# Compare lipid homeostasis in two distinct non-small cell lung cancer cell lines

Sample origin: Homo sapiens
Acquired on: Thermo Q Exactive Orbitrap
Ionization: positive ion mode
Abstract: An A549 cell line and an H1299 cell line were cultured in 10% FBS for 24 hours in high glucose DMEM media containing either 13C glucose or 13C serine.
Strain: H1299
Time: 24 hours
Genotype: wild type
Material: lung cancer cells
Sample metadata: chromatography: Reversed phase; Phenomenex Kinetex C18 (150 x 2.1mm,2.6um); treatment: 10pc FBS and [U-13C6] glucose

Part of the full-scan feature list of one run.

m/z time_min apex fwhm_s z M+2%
787.670 14.81 1.4e7 7 1 18
780.591 14.81 7.5e6 5 1 14
785.673 14.81 5.4e6 6 1 -
806.607 14.82 1.0e7 6 1 25
784.668 14.82 5.6e6 8 - -
829.738 14.84 4.4e6 7 - -
813.686 14.85 5.8e7 7 1 35
822.741 14.85 4.1e7 6 1 14
817.699 14.85 1.5e7 6 - -
819.706 14.85 9.0e6 6 - -
821.716 14.85 4.5e6 13 - -
823.721 14.85 4.4e6 7 1 -
627.642 14.86 2.8e7 5 1 9
609.631 14.86 2.8e7 5 1 9
825.725 14.86 6.1e6 6 1 97
835.667 14.86 3.9e6 7 1 33
649.624 14.86 3.3e6 6 1 9
831.745 14.86 3.2e6 6 - -
848.653 14.89 4.0e6 8 1 -
551.504 14.91 5.4e6 6 1 15
866.664 14.92 4.7e6 9 1 49
796.740 14.92 4.0e6 16 1 27
986.792 14.98 3.8e6 6 1 60
980.772 14.98 3.5e6 6 1 23
974.752 14.99 1.3e7 6 1 20
824.653 15.00 3.4e6 7 1 -
816.649 15.01 8.1e6 8 1 51
617.573 15.02 4.1e6 7 1 -
637.640 15.02 3.6e6 6 1 -
639.647 15.02 3.4e6 6 1 -
631.620 15.03 4.3e6 7 1 -
635.634 15.03 3.3e6 6 - -
625.600 15.04 1.1e7 6 1 -
629.614 15.04 7.8e6 7 1 -
623.594 15.04 7.2e6 6 - -
624.597 15.04 6.0e6 6 - -
621.587 15.04 3.9e6 6 - -
627.607 15.04 1.1e7 7 1 -
615.567 15.04 1.1e7 7 1 -
612.557 15.04 9.4e6 6 1 19
594.576 15.04 7.2e6 6 1 -
622.590 15.04 4.0e6 6 - -
596.583 15.04 4.0e6 6 1 -
580.530 15.05 1.1e7 6 1 -
592.570 15.05 1.1e7 6 1 -
590.563 15.05 1.0e7 6 1 -
577.520 15.05 8.9e6 6 1 21
588.557 15.05 6.9e6 6 - -
589.560 15.05 5.7e6 6 - -
582.536 15.05 3.9e6 6 1 -
587.553 15.05 3.8e6 6 - -
586.550 15.05 3.6e6 6 - -
844.671 15.12 4.6e6 8 1 96
842.664 15.12 4.1e6 9 1 -
847.681 15.13 4.0e6 8 1 69
832.242 15.13 3.7e6 6 1 56
655.604 15.18 3.5e7 6 1 11
660.559 15.18 5.9e6 6 1 10
620.567 15.19 6.1e6 5 1 9
653.623 15.19 3.7e6 7 1 82
651.616 15.19 3.3e6 7 - -
638.575 15.20 1.5e7 6 1 17
641.583 15.21 1.1e7 7 1 47
801.685 15.21 4.4e6 6 1 21
608.552 15.21 3.2e6 6 1 26
606.545 15.22 6.8e6 6 1 -
603.535 15.22 4.3e6 6 1 26
850.633 15.22 3.6e6 6 1 37
808.623 15.25 6.6e6 6 1 21
593.598 15.41 1.4e7 7 1 8
812.698 15.44 1.4e7 6 1 18
818.718 15.44 1.2e7 6 1 59
822.732 15.44 5.5e6 6 1 73
794.688 15.44 5.0e6 6 1 20
800.708 15.44 3.9e6 6 1 62
830.758 15.44 3.6e6 6 1 98
631.604 15.46 3.2e7 6 1 9
596.566 15.47 3.3e7 6 1 9
636.559 15.47 6.6e6 6 1 -
681.619 15.48 1.8e7 6 1 11
664.593 15.50 3.5e6 6 1 10
815.701 15.63 3.2e7 7 1 26
819.714 15.64 3.5e6 7 1 63
677.655 15.65 6.5e6 6 1 10
655.673 15.66 4.1e7 6 1 10
637.663 15.66 3.6e7 6 1 10
654.667 15.66 3.2e6 6 - -
652.643 15.68 4.6e6 6 1 -
630.619 15.68 4.4e6 6 1 71
634.632 15.68 4.3e6 6 1 -
654.650 15.68 3.2e6 5 - -
648.630 15.69 4.8e6 6 1 71
822.755 15.76 1.1e7 19 1 25
579.535 15.76 4.2e6 6 1 8
852.649 16.00 4.7e6 7 1 29
956.865 16.23 3.5e6 45 1 -
699.678 16.41 4.3e6 16 - -
877.868 16.49 4.7e6 27 1 -
875.861 16.49 3.9e6 27 1 -
881.881 16.49 3.2e6 26 - -
